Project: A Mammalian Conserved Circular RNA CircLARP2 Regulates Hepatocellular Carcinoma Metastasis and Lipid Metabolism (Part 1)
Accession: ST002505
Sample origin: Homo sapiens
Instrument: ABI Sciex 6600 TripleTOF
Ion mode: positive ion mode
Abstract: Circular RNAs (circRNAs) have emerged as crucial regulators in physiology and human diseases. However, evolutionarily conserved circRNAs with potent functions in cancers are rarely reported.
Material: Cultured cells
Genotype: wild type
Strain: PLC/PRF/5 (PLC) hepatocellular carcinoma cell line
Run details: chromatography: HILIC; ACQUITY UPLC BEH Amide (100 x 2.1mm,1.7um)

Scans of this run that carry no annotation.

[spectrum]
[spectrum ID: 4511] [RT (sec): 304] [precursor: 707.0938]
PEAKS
160.0333 : 12
269.0010 : 16
297.0878 : 6
324.0497 : 25
379.0828 : 100
433.0035 : 7
461.0740 : 6
461.0951 : 5
543.0892 : 12
625.0787 : 5

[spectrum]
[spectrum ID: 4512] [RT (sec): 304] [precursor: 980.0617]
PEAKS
324.0395 : 12
433.0035 : 4
488.0497 : 31
515.0042 : 8
570.0562 : 97
596.9999 : 5
652.0504 : 100
734.0594 : 56
816.0522 : 39
898.0887 : 13

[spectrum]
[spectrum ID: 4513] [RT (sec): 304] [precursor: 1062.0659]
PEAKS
488.0435 : 8
514.9946 : 8
570.0528 : 41
652.0504 : 20
679.0351 : 7
734.0594 : 99
816.0643 : 45
898.0592 : 100
980.0903 : 15
1062.0665 : 6

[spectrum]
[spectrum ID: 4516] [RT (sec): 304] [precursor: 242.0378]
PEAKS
160.0384 : 100

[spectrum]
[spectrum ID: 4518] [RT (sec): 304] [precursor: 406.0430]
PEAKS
160.0348 : 100

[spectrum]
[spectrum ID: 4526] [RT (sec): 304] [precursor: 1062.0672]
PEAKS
488.0428 : 7
515.0067 : 5
570.0453 : 58
652.0532 : 17
679.0233 : 4
734.0660 : 92
816.0672 : 48
898.0707 : 100
980.0582 : 13
1062.0560 : 7

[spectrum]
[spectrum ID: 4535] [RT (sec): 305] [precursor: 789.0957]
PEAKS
268.9984 : 29
324.0442 : 44
379.0768 : 100
432.9971 : 24
461.0825 : 24
488.0552 : 15
515.0067 : 18
543.0884 : 67
570.0588 : 18
625.0954 : 60

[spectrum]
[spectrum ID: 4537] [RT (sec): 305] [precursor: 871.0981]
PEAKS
324.0340 : 26
379.0714 : 40
433.0029 : 29
488.0614 : 18
515.0067 : 47
543.0852 : 89
570.0420 : 29
597.0197 : 18
625.1060 : 100
707.1002 : 26

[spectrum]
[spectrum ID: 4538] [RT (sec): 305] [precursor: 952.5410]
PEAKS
268.9891 : 36
433.0117 : 56
514.9971 : 100
570.0554 : 60
597.0129 : 43
625.1025 : 52
678.9976 : 48
761.0170 : 36
843.0295 : 43
898.0580 : 35

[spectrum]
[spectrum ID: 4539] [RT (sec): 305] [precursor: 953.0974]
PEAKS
268.9937 : 8
379.0796 : 9
488.0552 : 8
514.9971 : 12
543.0852 : 17
570.0386 : 19
625.0884 : 100
707.0741 : 18
789.0930 : 26
843.0009 : 9

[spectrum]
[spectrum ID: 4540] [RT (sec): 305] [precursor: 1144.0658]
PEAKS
514.9971 : 7
570.0420 : 18
596.9957 : 8
652.0639 : 21
734.0585 : 30
816.0551 : 82
843.0172 : 7
898.0538 : 85
980.0670 : 100
1062.0880 : 33

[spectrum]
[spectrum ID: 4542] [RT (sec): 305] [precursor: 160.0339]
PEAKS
160.0422 : 100

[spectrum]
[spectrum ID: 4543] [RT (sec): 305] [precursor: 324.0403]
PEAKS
160.0333 : 100

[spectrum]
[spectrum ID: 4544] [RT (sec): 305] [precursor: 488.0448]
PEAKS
160.0333 : 100
242.0375 : 4
324.0421 : 5

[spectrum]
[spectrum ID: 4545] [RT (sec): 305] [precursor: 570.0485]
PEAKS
160.0333 : 55
242.0375 : 7
324.0421 : 100

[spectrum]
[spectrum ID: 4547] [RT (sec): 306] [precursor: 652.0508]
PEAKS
160.0333 : 12
269.0010 : 3
324.0395 : 100
488.0497 : 3

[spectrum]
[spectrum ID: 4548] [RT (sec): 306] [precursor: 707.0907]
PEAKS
160.0333 : 11
269.0010 : 22
324.0320 : 30
379.0801 : 100
433.0064 : 10
488.0590 : 7
515.0042 : 6
543.0826 : 13
570.0327 : 7
625.0858 : 7

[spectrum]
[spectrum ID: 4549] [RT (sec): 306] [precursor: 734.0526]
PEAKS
160.0350 : 5
324.0395 : 100
406.0410 : 9
488.0466 : 46
570.0494 : 16

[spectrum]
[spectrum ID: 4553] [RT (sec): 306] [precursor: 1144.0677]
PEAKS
515.0106 : 19
570.0427 : 19
652.0576 : 20
734.0480 : 33
761.0024 : 15
816.0723 : 95
843.0061 : 15
898.0676 : 81
980.0771 : 100
1062.0758 : 39

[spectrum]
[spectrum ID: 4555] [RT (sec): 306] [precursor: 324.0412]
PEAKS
160.0386 : 100

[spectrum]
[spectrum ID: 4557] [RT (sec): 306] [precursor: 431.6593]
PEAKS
128.9476 : 100
128.9540 : 100

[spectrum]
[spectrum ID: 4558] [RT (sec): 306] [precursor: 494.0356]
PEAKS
104.9852 : 14
104.9938 : 14
160.0297 : 7
186.9953 : 14
187.0088 : 7
248.0271 : 100
269.0033 : 28
330.0291 : 53
330.1338 : 14
412.0262 : 21

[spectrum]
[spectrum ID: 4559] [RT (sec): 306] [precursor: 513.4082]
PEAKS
128.9492 : 50
128.9620 : 25
129.9533 : 25
160.0297 : 100
267.0501 : 25
269.0033 : 50
292.9532 : 75
292.9629 : 25
324.0345 : 25
347.9678 : 25

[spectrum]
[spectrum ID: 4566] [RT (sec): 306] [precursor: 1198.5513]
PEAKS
515.0138 : 76
597.0034 : 46
678.9985 : 41
761.0024 : 49
843.0102 : 96
925.0331 : 100
1007.0336 : 67
1062.0850 : 57
1089.0305 : 40
1171.0170 : 54

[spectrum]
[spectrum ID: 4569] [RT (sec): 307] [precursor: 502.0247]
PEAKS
104.9937 : 24
160.0349 : 62
174.0120 : 33
186.9913 : 42
195.9921 : 47
256.0062 : 26
269.0031 : 41
277.9964 : 100
324.0291 : 27
338.0185 : 12

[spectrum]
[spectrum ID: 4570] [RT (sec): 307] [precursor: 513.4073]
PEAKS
104.9937 : 67
128.9523 : 67
160.0314 : 100
186.9933 : 33
268.9939 : 67
292.9482 : 33
292.9626 : 100
292.9819 : 33
347.9911 : 67
348.0121 : 100

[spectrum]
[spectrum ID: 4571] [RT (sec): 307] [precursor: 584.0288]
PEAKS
160.0349 : 28
186.9952 : 38
256.0129 : 15
268.9985 : 63
269.9951 : 13
278.0011 : 100
324.0443 : 35
338.0159 : 66
359.9886 : 75
441.9971 : 52

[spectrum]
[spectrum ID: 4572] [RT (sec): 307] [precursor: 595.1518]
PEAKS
128.9475 : 20
160.0296 : 100
186.9933 : 40
268.9824 : 40
269.0031 : 40
324.0266 : 40
324.0544 : 60
348.0121 : 40
374.9788 : 40
456.9461 : 60

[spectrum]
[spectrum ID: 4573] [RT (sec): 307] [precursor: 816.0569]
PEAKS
160.0331 : 7
268.9985 : 16
324.0443 : 92
406.0378 : 10
433.0061 : 13
488.0524 : 100
515.0133 : 13
570.0557 : 98
597.0132 : 4
652.0391 : 11

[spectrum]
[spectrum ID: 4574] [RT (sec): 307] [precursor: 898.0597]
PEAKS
268.9962 : 4
324.0342 : 13
406.0463 : 3
433.0061 : 6
488.0399 : 28
515.0133 : 9
570.0490 : 100
652.0535 : 12
734.0626 : 8

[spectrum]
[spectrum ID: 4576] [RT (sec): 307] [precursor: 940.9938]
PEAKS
269.0100 : 27
433.0031 : 31
448.9908 : 55
515.0070 : 82
530.9814 : 100
596.9995 : 66
612.9778 : 90
679.0162 : 44
695.0048 : 43
761.0057 : 34

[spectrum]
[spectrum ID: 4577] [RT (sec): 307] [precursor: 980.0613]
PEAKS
268.9985 : 12
433.0119 : 15
488.0431 : 40
515.0070 : 26
570.0490 : 100
652.0499 : 96
679.0052 : 15
734.0550 : 54
816.0515 : 27
898.0627 : 16

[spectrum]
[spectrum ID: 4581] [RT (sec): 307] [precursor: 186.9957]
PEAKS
104.9894 : 100

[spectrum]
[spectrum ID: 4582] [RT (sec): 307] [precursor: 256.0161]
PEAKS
84.9590 : 13
84.9667 : 13
104.9937 : 52
112.9564 : 26
174.0120 : 100
195.9980 : 52

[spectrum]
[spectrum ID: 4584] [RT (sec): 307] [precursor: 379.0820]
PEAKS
104.9923 : 5
132.9839 : 5
160.0367 : 100
161.0320 : 5
186.9933 : 5
195.9901 : 5
297.0827 : 9

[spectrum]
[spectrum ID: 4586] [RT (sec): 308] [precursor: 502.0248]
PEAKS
104.9909 : 10
160.0385 : 3
174.0176 : 30
186.9971 : 17
195.9960 : 37
256.0152 : 25
269.0008 : 6
278.0011 : 100
338.0211 : 22
360.0072 : 15

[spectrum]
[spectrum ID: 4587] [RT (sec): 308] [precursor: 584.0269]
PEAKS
174.0157 : 8
187.0009 : 11
195.9940 : 8
256.0174 : 10
269.0008 : 17
277.9987 : 100
324.0342 : 5
338.0211 : 51
359.9966 : 55
442.0030 : 42

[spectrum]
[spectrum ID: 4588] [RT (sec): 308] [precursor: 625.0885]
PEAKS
160.0385 : 33
187.0009 : 25
268.9985 : 44
269.9997 : 12
297.0948 : 9
324.0468 : 56
325.0291 : 9
351.0043 : 11
379.0825 : 100
433.0031 : 26

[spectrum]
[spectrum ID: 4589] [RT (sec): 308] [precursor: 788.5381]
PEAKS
268.9939 : 100
324.0317 : 53
351.0043 : 21
433.0031 : 75
488.0462 : 23
515.0038 : 81
570.0121 : 19
570.0657 : 29
597.0166 : 29
679.0272 : 22

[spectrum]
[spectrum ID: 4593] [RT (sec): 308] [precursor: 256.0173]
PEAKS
84.9668 : 10
104.9938 : 10
112.9609 : 20
174.0177 : 100
195.9981 : 52

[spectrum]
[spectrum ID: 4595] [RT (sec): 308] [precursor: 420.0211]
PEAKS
104.9923 : 23
174.0140 : 100
186.9972 : 13
196.0000 : 93
256.0175 : 17
277.9989 : 56

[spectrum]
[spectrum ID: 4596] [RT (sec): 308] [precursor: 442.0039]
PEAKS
174.0140 : 8
195.9882 : 100
278.0013 : 45

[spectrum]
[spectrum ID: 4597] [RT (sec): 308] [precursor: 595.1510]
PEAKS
104.9880 : 50
160.0386 : 100
187.0049 : 50
196.0020 : 50
268.9825 : 50
269.0078 : 50
292.9604 : 50
324.0521 : 100
347.9913 : 50
430.0055 : 100

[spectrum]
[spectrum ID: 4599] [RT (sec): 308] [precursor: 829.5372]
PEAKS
186.9991 : 20
269.0009 : 96
324.0445 : 24
433.0004 : 46
442.0091 : 49
515.0104 : 32
524.0008 : 60
570.0392 : 22
606.0085 : 100
688.0101 : 40

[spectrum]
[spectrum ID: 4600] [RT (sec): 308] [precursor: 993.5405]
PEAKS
515.0168 : 45
570.0425 : 24
606.0189 : 50
606.0570 : 23
688.0322 : 48
770.0145 : 100
816.0841 : 16
843.0222 : 20
852.0181 : 78
934.0427 : 45

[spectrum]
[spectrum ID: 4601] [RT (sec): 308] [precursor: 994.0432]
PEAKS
432.9975 : 5
515.0168 : 9
524.0104 : 11
570.0459 : 4
606.0120 : 45
666.0543 : 4
688.0175 : 46
770.0145 : 100
852.0222 : 58
934.0255 : 26

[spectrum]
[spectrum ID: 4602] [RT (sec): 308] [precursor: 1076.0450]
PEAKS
514.9881 : 7
524.0104 : 5
606.0189 : 7
679.0239 : 5
688.0064 : 27
748.0522 : 4
770.0300 : 20
852.0181 : 100
934.0255 : 43
1016.0343 : 45

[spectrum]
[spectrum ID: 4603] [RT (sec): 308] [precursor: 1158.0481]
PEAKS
606.0189 : 6
688.0064 : 7
688.0396 : 6
770.0027 : 17
843.0752 : 5
851.9976 : 32
852.0632 : 18
934.0384 : 100
1016.0298 : 42
1098.0450 : 65

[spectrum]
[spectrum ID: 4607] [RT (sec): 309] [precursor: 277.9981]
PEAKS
112.9579 : 20
196.0079 : 100

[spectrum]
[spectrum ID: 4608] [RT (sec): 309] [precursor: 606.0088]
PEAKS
195.9941 : 10
277.9989 : 100
360.0048 : 82
442.0003 : 52
524.0073 : 4

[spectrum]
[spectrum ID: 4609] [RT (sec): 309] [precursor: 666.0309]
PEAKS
256.0175 : 3
269.0009 : 13
278.0013 : 35
338.0186 : 31
359.9994 : 47
420.0169 : 5
442.0091 : 100
502.0248 : 4
524.0169 : 30

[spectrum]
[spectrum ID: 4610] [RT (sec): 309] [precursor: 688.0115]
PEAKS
268.9963 : 4
277.9942 : 25
360.0074 : 39
442.0003 : 100
524.0040 : 33

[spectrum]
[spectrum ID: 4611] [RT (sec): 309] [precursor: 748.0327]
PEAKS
268.9986 : 6
277.9989 : 6
338.0135 : 9
359.9994 : 13
420.0227 : 6
433.0121 : 4
442.0091 : 71
502.0217 : 9
524.0104 : 100
606.0189 : 32

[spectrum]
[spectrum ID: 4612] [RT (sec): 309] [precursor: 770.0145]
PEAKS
278.0083 : 8
360.0101 : 21
442.0062 : 90
524.0073 : 100
606.0259 : 41
688.0101 : 5
688.0469 : 5

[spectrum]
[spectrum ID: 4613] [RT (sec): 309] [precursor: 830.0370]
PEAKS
268.9917 : 5
433.0004 : 5
442.0003 : 30
502.0280 : 10
514.9977 : 5
524.0040 : 51
584.0408 : 6
606.0120 : 100
688.0101 : 28
770.0027 : 5

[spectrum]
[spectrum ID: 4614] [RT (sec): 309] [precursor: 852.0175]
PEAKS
268.9894 : 5
360.0021 : 9
432.9975 : 7
442.0003 : 28
515.0136 : 7
524.0008 : 89
606.0293 : 100
688.0248 : 40
770.0145 : 9
770.0535 : 7

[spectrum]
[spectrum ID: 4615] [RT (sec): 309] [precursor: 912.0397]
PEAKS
433.0034 : 4
442.0062 : 5
514.9881 : 6
524.0169 : 35
584.0103 : 5
606.0085 : 53
666.0289 : 4
688.0101 : 100
770.0106 : 27
852.0262 : 16

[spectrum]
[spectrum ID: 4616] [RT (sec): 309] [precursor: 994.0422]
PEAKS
514.9849 : 7
515.0200 : 7
524.0104 : 7
597.0169 : 4
606.0051 : 36
666.0289 : 4
688.0101 : 40
770.0184 : 100
852.0345 : 45
934.0040 : 31

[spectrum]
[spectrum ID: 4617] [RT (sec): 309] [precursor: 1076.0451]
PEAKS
515.0104 : 4
606.0155 : 4
688.0138 : 21
748.0253 : 3
770.0184 : 17
852.0181 : 100
934.0384 : 24
1016.0254 : 27

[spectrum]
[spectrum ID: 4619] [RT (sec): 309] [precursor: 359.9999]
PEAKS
195.9961 : 100

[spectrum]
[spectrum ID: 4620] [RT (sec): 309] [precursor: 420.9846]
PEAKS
104.9923 : 36
174.0139 : 41
175.0164 : 100
186.9895 : 18
187.0049 : 14
195.9961 : 34
196.9967 : 60
256.9807 : 65
278.0012 : 18
279.0049 : 27

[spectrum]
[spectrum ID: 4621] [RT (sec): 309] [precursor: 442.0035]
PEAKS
195.9882 : 100
277.9942 : 45

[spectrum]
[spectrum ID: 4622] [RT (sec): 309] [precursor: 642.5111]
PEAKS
104.9851 : 14
186.9972 : 42
195.9941 : 14
268.9986 : 100
350.9044 : 14
351.0045 : 14
441.9825 : 42
442.0061 : 28
442.0268 : 42
523.9879 : 42

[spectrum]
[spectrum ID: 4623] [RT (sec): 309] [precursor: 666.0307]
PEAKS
195.9941 : 4
269.0055 : 14
277.9942 : 33
338.0212 : 36
360.0020 : 43
420.0312 : 7
433.0062 : 4
442.0032 : 100
502.0153 : 4
524.0104 : 36

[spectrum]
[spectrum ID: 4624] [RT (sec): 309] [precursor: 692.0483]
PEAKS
104.9952 : 40
186.9972 : 80
269.0032 : 100
269.9928 : 40
360.0100 : 80
441.9973 : 100
442.0238 : 60
446.0569 : 80
468.0186 : 60
620.9746 : 60

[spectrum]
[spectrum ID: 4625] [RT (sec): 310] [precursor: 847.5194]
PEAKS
268.9986 : 100
432.9741 : 33
433.0179 : 51
514.9912 : 65
515.0391 : 33
520.0292 : 25
524.0265 : 25
606.0085 : 41
688.0211 : 45
769.9910 : 41

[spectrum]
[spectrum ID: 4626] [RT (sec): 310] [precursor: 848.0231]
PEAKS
268.9917 : 92
269.0101 : 92
433.0062 : 56
515.0040 : 100
515.0231 : 56
520.0421 : 93
542.0088 : 56
542.0284 : 93
602.0231 : 74
602.0507 : 93

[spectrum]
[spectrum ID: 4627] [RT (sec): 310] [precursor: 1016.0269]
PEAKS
432.9945 : 4
515.0040 : 6
524.0200 : 13
606.0154 : 33
688.0211 : 100
770.0182 : 64
852.0139 : 74
933.9609 : 6
934.0168 : 20
1016.0252 : 6

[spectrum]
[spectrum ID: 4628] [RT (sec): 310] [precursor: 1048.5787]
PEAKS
268.9963 : 29
433.0062 : 43
515.0103 : 100
597.0099 : 49
679.0056 : 45
761.0176 : 45
843.0139 : 67
844.0261 : 43
925.0199 : 36
1007.0287 : 35

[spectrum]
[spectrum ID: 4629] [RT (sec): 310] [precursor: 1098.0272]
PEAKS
433.0121 : 11
515.0071 : 9
606.0292 : 15
688.0137 : 27
688.0432 : 26
770.0143 : 89
852.0179 : 73
934.0082 : 100
1016.0566 : 27
1098.0170 : 11

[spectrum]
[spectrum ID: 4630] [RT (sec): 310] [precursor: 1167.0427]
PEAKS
514.9880 : 69
515.0199 : 80
597.0099 : 55
679.0019 : 69
843.0302 : 100
844.0383 : 55
943.0443 : 55
1007.0376 : 69
1107.0035 : 55
1107.0596 : 55

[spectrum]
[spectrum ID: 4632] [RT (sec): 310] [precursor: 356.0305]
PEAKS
62.9829 : 8
144.0020 : 4
162.0143 : 25
174.0139 : 4
183.9867 : 4
184.0020 : 4
192.0247 : 100

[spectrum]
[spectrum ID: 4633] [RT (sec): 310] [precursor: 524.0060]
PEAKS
195.9941 : 27
277.9989 : 100
359.9807 : 9
359.9967 : 29
360.0154 : 21
441.9973 : 7

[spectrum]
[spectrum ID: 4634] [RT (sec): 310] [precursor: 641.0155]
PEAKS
231.0056 : 32
268.9110 : 24
302.9511 : 24
312.9950 : 53
350.9229 : 32
384.9547 : 96
384.9878 : 39
395.0029 : 69
432.9127 : 24
466.9826 : 100

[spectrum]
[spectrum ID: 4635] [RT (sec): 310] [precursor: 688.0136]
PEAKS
186.9933 : 3
268.9940 : 5
269.0055 : 5
277.9989 : 32
284.9773 : 3
285.9769 : 3
360.0047 : 53
442.0032 : 100
524.0136 : 36
606.0050 : 6

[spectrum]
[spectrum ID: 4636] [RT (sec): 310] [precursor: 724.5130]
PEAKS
104.9909 : 30
269.0009 : 100
278.0106 : 30
433.0033 : 76
433.0296 : 30
442.0032 : 76
442.0179 : 30
524.0072 : 45
524.0297 : 30
606.0189 : 45

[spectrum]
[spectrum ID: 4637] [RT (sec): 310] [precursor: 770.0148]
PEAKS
277.9989 : 11
359.9940 : 21
442.0061 : 82
524.0040 : 100
605.9981 : 34
687.9952 : 4

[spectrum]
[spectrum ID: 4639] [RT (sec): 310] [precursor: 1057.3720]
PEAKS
269.0101 : 23
432.9975 : 27
515.0103 : 100
597.0065 : 40
679.0129 : 35
761.0060 : 20
761.0409 : 20
842.9935 : 25
843.0261 : 28
1006.9930 : 16

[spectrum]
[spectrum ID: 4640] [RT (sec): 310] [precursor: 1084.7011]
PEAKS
433.0004 : 69
433.0179 : 69
515.0167 : 100
597.0237 : 69
679.0202 : 69
679.0422 : 69
761.0292 : 69
842.9935 : 69
843.0220 : 86
925.0327 : 69

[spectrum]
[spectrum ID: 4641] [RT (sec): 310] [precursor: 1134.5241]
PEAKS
268.9986 : 26
432.9916 : 26
433.0092 : 26
514.9976 : 100
515.0295 : 43
679.0019 : 26
679.0239 : 26
769.9987 : 26
842.9976 : 44
852.0220 : 26

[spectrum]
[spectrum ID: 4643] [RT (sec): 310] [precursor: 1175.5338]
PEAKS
433.0004 : 35
514.9944 : 67
515.0135 : 68
515.0358 : 44
678.9982 : 67
761.0060 : 35
843.0302 : 100
925.0156 : 44
934.0253 : 35
1007.0376 : 78

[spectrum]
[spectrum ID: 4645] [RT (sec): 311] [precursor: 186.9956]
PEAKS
104.9938 : 100

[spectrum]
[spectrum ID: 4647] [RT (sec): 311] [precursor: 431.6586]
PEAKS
104.9923 : 100
187.0029 : 11

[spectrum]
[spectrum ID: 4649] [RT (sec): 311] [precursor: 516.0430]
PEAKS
104.9923 : 32
105.9983 : 5
186.9953 : 100
187.9997 : 41
268.9986 : 83
270.0021 : 83

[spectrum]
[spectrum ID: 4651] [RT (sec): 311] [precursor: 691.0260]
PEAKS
104.9909 : 20
186.9991 : 45
269.0009 : 100
292.9700 : 7
350.9992 : 13
374.9680 : 7
433.0033 : 47
456.9703 : 12
538.9706 : 19
620.9922 : 24

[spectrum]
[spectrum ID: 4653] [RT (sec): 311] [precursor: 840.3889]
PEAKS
104.9995 : 12
186.9856 : 17
187.0010 : 12
269.0078 : 97
350.9939 : 23
433.0092 : 100
511.9916 : 12
515.0072 : 94
597.0203 : 17
679.0056 : 17

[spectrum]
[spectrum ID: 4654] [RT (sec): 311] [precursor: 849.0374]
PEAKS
269.0078 : 29
433.0121 : 44
438.0356 : 29
520.0261 : 29
520.0485 : 29
521.0199 : 44
521.0392 : 100
521.0584 : 58
521.0745 : 29
543.0071 : 44

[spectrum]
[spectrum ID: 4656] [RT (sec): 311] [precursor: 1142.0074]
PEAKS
432.9975 : 33
515.0072 : 100
597.0168 : 33
678.9946 : 33
760.9828 : 33
761.0486 : 43
843.0262 : 47
925.0071 : 44
925.0584 : 40
1112.9774 : 57

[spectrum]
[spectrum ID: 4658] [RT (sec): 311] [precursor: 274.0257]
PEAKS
62.9796 : 16
140.0050 : 5
144.0037 : 11
162.0143 : 100
174.0121 : 11
184.0058 : 5
192.0267 : 27

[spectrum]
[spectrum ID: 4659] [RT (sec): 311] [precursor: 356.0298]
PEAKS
62.9807 : 5
144.0071 : 5
162.0089 : 36
174.0158 : 7
183.9962 : 7
192.0248 : 100
214.0132 : 5

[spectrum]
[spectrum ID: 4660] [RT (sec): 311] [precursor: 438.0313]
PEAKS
162.0161 : 8
183.9962 : 4
192.0228 : 100
214.0029 : 12
274.0231 : 15

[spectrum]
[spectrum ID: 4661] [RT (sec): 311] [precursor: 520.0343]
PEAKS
104.9923 : 5
162.0179 : 5
186.9972 : 7
192.0248 : 100
214.0111 : 9
274.0278 : 92
295.9963 : 5
296.0108 : 5
356.0218 : 7
356.0483 : 7

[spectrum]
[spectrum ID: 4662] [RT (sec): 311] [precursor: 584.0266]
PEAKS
104.9880 : 10
160.0368 : 10
186.9933 : 21
256.0175 : 21
268.9894 : 32
277.9965 : 100
338.0212 : 88
359.9994 : 95
360.0447 : 15
442.0032 : 81

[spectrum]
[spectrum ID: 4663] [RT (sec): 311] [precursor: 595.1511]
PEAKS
160.0296 : 100

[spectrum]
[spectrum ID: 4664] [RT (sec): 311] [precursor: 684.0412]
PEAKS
192.0267 : 23
268.9940 : 11
274.0301 : 41
356.0297 : 100
378.0136 : 9
430.0084 : 14
438.0268 : 18
460.0274 : 16
520.0485 : 13
542.0088 : 11

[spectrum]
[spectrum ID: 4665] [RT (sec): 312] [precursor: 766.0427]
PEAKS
268.9986 : 16
274.0255 : 29
356.0244 : 100
438.0297 : 49
460.0123 : 29
512.0075 : 20
520.0389 : 84
542.0186 : 89
594.0163 : 20
602.0472 : 43

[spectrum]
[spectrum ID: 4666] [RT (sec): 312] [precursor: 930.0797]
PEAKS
356.0218 : 16
520.0389 : 43
542.0056 : 64
542.0383 : 40
602.0507 : 100
624.0319 : 38
676.0245 : 26
706.0475 : 52
788.0165 : 38
870.0494 : 21

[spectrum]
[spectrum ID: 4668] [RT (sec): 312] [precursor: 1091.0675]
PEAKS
515.0072 : 44
596.9963 : 34
679.0349 : 34
761.0215 : 68
761.9832 : 39
763.0309 : 73
843.0302 : 34
844.0383 : 27
845.0347 : 100
927.0468 : 75

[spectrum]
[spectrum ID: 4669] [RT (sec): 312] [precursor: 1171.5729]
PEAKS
433.0121 : 26
515.0072 : 60
597.0066 : 25
679.0202 : 44
761.0293 : 39
843.0221 : 100
844.0261 : 52
925.0156 : 37
1007.0287 : 56
1008.0367 : 37

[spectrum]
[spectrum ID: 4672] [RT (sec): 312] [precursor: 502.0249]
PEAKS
104.9881 : 21
160.0262 : 21
160.0404 : 31
174.0048 : 31
186.9954 : 52
256.0244 : 31
268.9895 : 31
277.9990 : 100
324.0370 : 41
359.9969 : 31
